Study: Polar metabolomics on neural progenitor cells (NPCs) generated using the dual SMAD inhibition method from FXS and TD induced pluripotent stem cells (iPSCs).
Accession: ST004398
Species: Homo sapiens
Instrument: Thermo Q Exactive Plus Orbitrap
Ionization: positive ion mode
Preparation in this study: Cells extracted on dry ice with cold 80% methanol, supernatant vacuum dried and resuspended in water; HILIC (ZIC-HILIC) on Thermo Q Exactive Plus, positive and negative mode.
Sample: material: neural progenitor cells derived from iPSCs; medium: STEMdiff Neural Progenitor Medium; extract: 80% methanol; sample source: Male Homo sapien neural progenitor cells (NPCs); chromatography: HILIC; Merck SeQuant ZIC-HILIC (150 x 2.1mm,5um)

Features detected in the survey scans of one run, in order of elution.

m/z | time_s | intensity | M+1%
461.210 | 268 | 9.3e4 | -
280.055 | 268 | 8.0e4 | -
197.154 | 268 | 7.9e4 | -
121.076 | 268 | 7.8e4 | -
99.067 | 268 | 7.5e4 | -
173.165 | 268 | 7.0e4 | -
228.103 | 268 | 4.9e4 | -
220.127 | 269 | 5.2e5 | -
496.183 | 269 | 1.5e5 | -
220.138 | 269 | 1.2e5 | -
220.093 | 269 | 1.2e5 | -
179.126 | 269 | 8.6e4 | -
533.442 | 269 | 8.6e4 | -
94.045 | 269 | 8.0e4 | -
220.143 | 269 | 7.7e4 | -
243.097 | 269 | 5.6e4 | -
205.086 | 269 | 5.4e4 | -
187.098 | 269 | 5.2e4 | -
178.053 | 271 | 2.2e5 | -
152.057 | 271 | 1.1e5 | -
221.715 | 271 | 1.0e5 | -
220.097 | 271 | 9.3e4 | -
227.085 | 271 | 7.5e4 | -
560.470 | 271 | 7.5e4 | -
186.112 | 271 | 5.9e4 | -
245.095 | 272 | 4.8e5 | -
138.043 | 272 | 2.4e5 | -
96.056 | 272 | 9.8e4 | -
160.097 | 272 | 8.9e4 | -
105.045 | 272 | 7.8e4 | -
377.229 | 272 | 6.4e4 | -
220.221 | 272 | 6.3e4 | -
223.125 | 272 | 5.9e4 | -
286.237 | 272 | 5.3e4 | -
253.093 | 274 | 4.3e5 | -
101.071 | 274 | 2.8e5 | -
264.081 | 274 | 2.7e5 | -
159.028 | 274 | 1.8e5 | -
182.056 | 274 | 9.9e4 | -
335.174 | 274 | 9.4e4 | -
276.126 | 274 | 9.2e4 | -
141.102 | 274 | 8.6e4 | -
149.096 | 274 | 7.9e4 | -
106.087 | 274 | 7.9e4 | -
99.075 | 274 | 7.1e4 | -
178.072 | 274 | 6.8e4 | -
338.341 | 274 | 6.1e4 | -
399.236 | 274 | 5.7e4 | -
226.180 | 274 | 5.5e4 | -
74.061 | 275 | 6.5e5 | -
140.082 | 275 | 4.5e5 | -
99.056 | 275 | 3.9e5 | -
341.193 | 275 | 3.1e5 | -
154.097 | 275 | 1.6e5 | -
142.159 | 275 | 1.1e5 | -
316.101 | 275 | 1.0e5 | -
298.151 | 275 | 9.6e4 | -
527.161 | 275 | 9.1e4 | -
129.066 | 275 | 9.0e4 | -
138.055 | 275 | 8.4e4 | -
112.076 | 275 | 6.9e4 | -
123.075 | 275 | 5.1e4 | -
165.091 | 275 | 4.5e4 | -
629.378 | 275 | 4.3e4 | -
366.151 | 276 | 1.6e5 | -
137.051 | 276 | 1.0e5 | -
106.053 | 276 | 8.1e4 | -
136.048 | 276 | 5.7e4 | -
135.080 | 276 | 5.4e4 | -
166.072 | 278 | 5.0e5 | -
237.090 | 278 | 2.1e5 | -
138.066 | 278 | 2.1e5 | -
175.098 | 278 | 1.9e5 | -
176.029 | 278 | 1.1e5 | -
320.294 | 278 | 6.9e4 | -
89.060 | 278 | 6.2e4 | -
129.055 | 278 | 5.2e4 | -
139.061 | 278 | 4.9e4 | -
664.456 | 278 | 4.6e4 | -
162.102 | 279 | 8.1e4 | -
200.092 | 279 | 6.5e4 | -
112.095 | 279 | 5.1e4 | -
146.980 | 281 | 4.9e5 | -
372.319 | 281 | 2.0e5 | -
306.263 | 281 | 1.7e5 | -
80.050 | 281 | 9.0e4 | -
137.041 | 281 | 8.7e4 | -
292.052 | 281 | 8.2e4 | -
115.050 | 281 | 6.5e4 | -
189.113 | 281 | 6.4e4 | -
192.087 | 282 | 1.5e5 | -
143.082 | 282 | 1.4e5 | -
117.066 | 282 | 8.2e4 | -
225.196 | 282 | 7.4e4 | -
181.108 | 282 | 6.7e4 | -
131.082 | 282 | 6.7e4 | -
182.081 | 282 | 6.5e4 | -
328.139 | 284 | 1.2e5 | -
132.121 | 284 | 9.7e4 | -
258.170 | 284 | 9.2e4 | -
